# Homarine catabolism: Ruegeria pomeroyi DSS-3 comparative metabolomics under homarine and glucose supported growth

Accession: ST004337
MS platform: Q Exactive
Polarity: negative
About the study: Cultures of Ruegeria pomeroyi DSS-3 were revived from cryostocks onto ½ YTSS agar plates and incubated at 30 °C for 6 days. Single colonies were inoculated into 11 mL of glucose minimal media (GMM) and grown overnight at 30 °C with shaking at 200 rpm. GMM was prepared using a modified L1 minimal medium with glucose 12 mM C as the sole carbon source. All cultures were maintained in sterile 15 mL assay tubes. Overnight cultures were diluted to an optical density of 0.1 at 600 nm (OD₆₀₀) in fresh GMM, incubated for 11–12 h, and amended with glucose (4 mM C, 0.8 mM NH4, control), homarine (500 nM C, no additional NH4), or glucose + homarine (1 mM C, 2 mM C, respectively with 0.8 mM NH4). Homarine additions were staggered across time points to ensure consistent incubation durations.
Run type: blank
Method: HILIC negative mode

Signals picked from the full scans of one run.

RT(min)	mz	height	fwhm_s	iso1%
7.74	283.6294	3.3e4	21	-
7.76	310.9019	1.3e5	29	-
7.76	184.0851	7.0e4	14	-
7.76	122.0843	6.7e4	10	-
7.77	208.9340	5.2e4	39	-
7.77	366.0349	3.4e4	12	-
7.79	173.9566	2.6e5	35	-
7.79	272.8832	4.7e4	30	-
7.79	234.9212	4.3e4	27	-
7.79	258.9210	3.7e4	11	-
7.79	134.9720	3.5e4	23	-
7.79	228.0694	3.2e4	15	-
7.82	163.0616	2.6e5	4	-
7.82	122.0348	2.4e5	4	-
7.82	108.0191	1.5e5	5	-
7.82	111.0188	1.1e5	11	-
7.82	113.0345	1.1e5	8	-
7.82	126.0296	8.6e4	7	-
7.82	152.0455	7.9e4	15	-
7.82	202.0727	7.1e4	15	-
7.82	160.0507	6.7e4	48	-
7.82	87.0075	6.2e4	13	-
7.82	120.0191	5.2e4	13	-
7.82	116.0341	4.9e4	44	-
7.82	87.0187	4.7e4	77	-
7.82	110.0236	4.2e4	9	-
7.82	85.0394	4.0e4	21	-
7.82	84.0272	3.9e4	19	-
7.82	144.9744	3.4e4	5	-
7.85	80.0105	7.5e4	15	-
7.88	67.0289	7.6e4	40	-
7.88	119.0238	5.9e4	14	-
7.88	76.0109	3.5e4	12	-
7.90	149.0458	7.8e4	11	-
7.90	165.0772	6.6e4	23	-
7.90	172.0620	6.4e4	11	-
7.90	135.0665	5.9e4	5	-
7.90	162.0775	5.5e4	8	-
7.91	410.8363	1.0e5	6	-
7.93	169.8487	9.9e4	45	-
7.93	408.8385	8.6e4	9	-
7.93	333.8590	6.9e4	21	-
7.93	276.8638	4.2e4	5	-
7.95	93.0333	1.4e5	95	-
7.95	61.0143	8.3e4	27	-
7.95	183.0668	3.6e4	6	-
7.96	331.8610	7.2e4	16	-
7.96	334.8562	4.6e4	10	-
7.98	112.9844	1.9e5	42	-
8.01	158.8441	8.1e4	20	-
8.01	206.1010	6.2e4	10	-
8.01	372.1175	5.2e4	9	-
8.01	107.0369	4.9e4	25	-
8.01	69.0081	4.7e4	9	-
8.01	133.0590	4.6e4	10	-
8.03	61.0164	1.2e5	18	-
8.03	138.0186	4.7e4	33	-
8.04	284.7327	4.6e4	7	-
8.04	281.2486	4.4e4	11	-
8.06	123.9114	4.3e4	9	-
8.06	375.8692	3.8e4	8	-
8.07	176.9039	1.3e5	18	-
8.07	63.9994	8.4e4	38	-
8.07	290.0067	5.1e4	22	-
8.07	156.9956	4.3e4	8	-
8.09	178.8433	3.2e5	17	-
8.09	220.8935	1.9e5	20	-
8.09	73.0282	1.9e5	7	-
8.09	216.8976	1.8e5	24	-
8.09	61.0367	6.1e4	8	-
8.09	226.8429	5.9e4	45	-
8.09	358.8559	5.1e4	12	-
8.09	115.0389	4.9e4	12	-
8.11	180.8413	3.1e5	20	-
8.11	180.8262	2.8e5	31	-
8.11	354.8773	1.3e5	20	-
8.13	184.8221	2.7e5	28	-
8.13	160.8420	1.2e5	22	-
8.13	174.9059	1.2e5	27	-
8.13	374.8684	7.1e4	18	-
8.13	61.0263	5.5e4	38	-
8.13	128.0090	4.2e4	6	-
8.13	462.7795	4.0e4	7	-
8.14	100.9449	1.4e5	52	-
8.14	61.0031	1.2e5	10	-
8.14	115.0023	5.9e4	11	-
8.14	117.0182	5.0e4	24	-
8.16	130.0399	3.4e5	6	-
8.16	148.0506	3.3e5	4	-
8.16	105.0446	3.3e5	9	-
8.16	118.0399	2.8e5	6	-
8.16	163.0616	2.8e5	6	-
8.16	150.0663	2.7e5	4	-
8.16	110.0348	2.6e5	4	-
8.16	171.0667	2.5e5	10	-
8.16	157.0509	2.4e5	10	-
8.16	159.0666	2.3e5	7	-
8.16	122.0348	2.3e5	4	-
8.16	186.0777	2.0e5	9	-
8.16	147.0666	1.8e5	8	-
8.16	146.0713	1.5e5	13	-
8.16	93.0081	1.4e5	19	-
8.16	108.0191	1.3e5	18	-
8.16	224.7624	1.3e5	33	-
8.16	173.0823	1.3e5	24	-
8.16	144.0556	1.3e5	7	-
8.16	198.0778	1.3e5	6	-
8.16	121.0396	1.2e5	7	-
8.16	177.0773	1.2e5	7	-
8.16	125.0345	1.2e5	17	-
8.16	134.0713	1.1e5	25	-
8.16	190.0727	1.1e5	12	-
8.16	165.0773	7.0e4	9	-
8.16	69.0081	6.6e4	7	-
8.16	292.0047	6.2e4	35	-
8.17	360.8714	1.6e5	17	-
8.17	304.6801	1.4e5	35	-
8.17	220.7663	9.2e4	31	-
8.17	376.8663	8.0e4	16	-
8.17	162.8401	6.8e4	19	-
8.17	123.8666	3.3e4	8	-
8.21	222.7643	1.6e5	38	-
8.21	255.8814	1.5e5	38	-
8.21	146.0237	4.1e4	15	-
8.23	299.6850	1.4e5	36	-
8.23	61.0359	1.1e5	13	-
8.24	253.8834	1.7e5	38	-
8.24	214.0799	1.4e5	108	-
8.24	306.6780	1.1e5	33	-
8.24	307.6773	7.0e4	35	-
8.26	121.0508	3.1e5	4	-
8.26	133.0508	2.6e5	10	-
8.26	122.0347	2.4e5	4	-
8.26	162.0663	1.3e5	13	-
8.26	161.0457	1.1e5	14	-
8.26	96.9588	9.2e4	10	-
8.26	90.9701	8.2e4	45	-
8.26	112.0140	5.7e4	13	-
8.26	311.1686	4.6e4	9	-
8.26	138.0186	3.8e4	11	-
8.29	167.8507	6.6e4	45	-
8.30	72.0078	6.5e4	71	-
8.30	372.1179	5.1e4	18	-
8.30	108.9950	4.8e4	12	-
8.34	256.8787	1.3e5	28	-
8.34	77.9683	1.0e5	47	-
8.34	227.2012	8.1e4	21	-
8.34	308.6758	3.9e4	7	-
8.37	305.6791	2.8e5	36	-
8.37	333.8590	1.0e5	12	-
8.39	202.0727	6.3e4	24	-
8.39	113.0344	5.8e4	17	-
8.39	120.9082	4.7e4	18	-
8.39	336.3271	4.3e4	13	-
8.39	107.0368	3.8e4	6	-
8.40	410.8363	1.1e5	12	-
8.40	61.9980	9.8e4	64	-
8.40	302.6824	8.5e4	34	-
8.40	334.8561	6.3e4	13	-
8.40	314.8486	5.3e4	14	-
8.40	118.9103	4.5e4	11	-
8.44	119.0602	5.6e4	38	-
8.44	226.8449	4.4e4	19	-
8.45	61.0007	2.7e5	65	-
8.45	408.8384	9.2e4	17	-
8.45	274.8662	4.5e4	9	-
8.45	71.0126	4.3e4	8	-
8.47	86.0235	2.2e5	50	-
8.47	67.0289	8.1e4	10	-
8.47	96.0078	7.2e4	22	-
8.47	87.0075	6.1e4	36	-
8.47	122.9664	5.2e4	16	-
8.49	136.0505	2.5e5	4	-
8.49	66.0085	1.8e5	12	-
8.49	107.0239	1.4e5	5	-
8.49	138.0662	1.3e5	5	-
8.49	111.0551	1.2e5	6	-
8.49	198.0779	9.1e4	17	-
8.49	172.0620	8.4e4	27	-
8.49	164.0456	6.5e4	35	-
8.49	140.0455	6.5e4	19	-
8.49	135.0553	5.9e4	3	-
8.49	157.0113	4.2e4	6	-
8.49	163.8955	3.4e4	10	-
8.52	152.0455	4.4e4	24	-
8.52	134.9720	4.3e4	17	-
8.55	61.0168	7.8e4	11	-
8.55	119.0239	5.4e4	36	-
8.55	312.8509	3.5e4	8	-
8.56	194.9392	1.5e5	16	-
8.56	138.0186	4.9e4	46	-
8.56	283.6373	3.9e4	57	-
8.56	144.9744	3.2e4	7	-
8.58	155.9460	7.2e4	14	-
8.58	234.9320	6.1e4	11	-
8.58	313.9309	5.2e4	18	-
8.58	108.0384	4.9e4	21	-
8.58	206.0464	4.0e4	9	-
8.58	165.8935	3.7e4	7	-
8.58	228.0696	3.3e4	8	-
